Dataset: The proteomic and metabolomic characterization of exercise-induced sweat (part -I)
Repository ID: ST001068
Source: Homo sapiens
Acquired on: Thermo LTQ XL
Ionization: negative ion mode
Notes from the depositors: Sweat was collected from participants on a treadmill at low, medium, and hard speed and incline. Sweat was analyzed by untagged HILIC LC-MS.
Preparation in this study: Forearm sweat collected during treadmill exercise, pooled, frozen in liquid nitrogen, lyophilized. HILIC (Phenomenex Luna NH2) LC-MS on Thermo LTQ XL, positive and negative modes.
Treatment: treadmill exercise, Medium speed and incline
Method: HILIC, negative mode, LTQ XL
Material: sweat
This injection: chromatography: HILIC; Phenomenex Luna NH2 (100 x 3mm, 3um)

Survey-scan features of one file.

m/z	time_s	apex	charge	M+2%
118.052	467	2.8e4	-	-
166.016	467	2.1e4	-	-
118.052	472	2.8e4	-	-
180.974	475	2.3e4	-	-
129.056	477	3.4e4	-	-
186.816	479	2.8e4	-	-
186.803	480	3.3e4	-	-
118.052	481	2.8e4	-	-
121.030	482	3.4e4	-	-
135.031	484	3.5e4	-	-
136.052	485	2.0e4	-	-
158.979	487	4.3e5	1	-
114.989	487	5.7e4	-	-
160.977	488	7.0e4	-	-
121.030	493	3.2e4	-	-
109.041	494	3.3e4	-	-
109.041	499	2.5e4	-	-
135.030	501	3.4e4	-	-
118.052	502	2.8e4	-	-
186.811	503	2.7e4	-	-
135.030	505	3.5e4	-	-
129.056	506	3.5e4	-	-
109.042	506	2.9e4	-	-
121.030	507	3.1e4	-	-
186.809	507	2.4e4	-	-
166.015	509	2.8e4	-	-
135.030	510	4.3e4	-	-
186.791	512	2.2e4	-	-
158.979	513	2.3e4	-	-
109.041	515	2.2e4	-	-
166.015	517	2.0e4	-	-
109.042	520	2.5e4	-	-
135.031	521	4.4e4	-	-
129.056	524	3.2e4	-	-
109.041	525	2.6e4	-	-
186.804	525	2.2e4	-	-
129.057	528	3.3e4	-	-
135.030	528	3.6e4	-	-
136.052	528	2.9e4	-	-
137.009	528	2.0e4	-	-
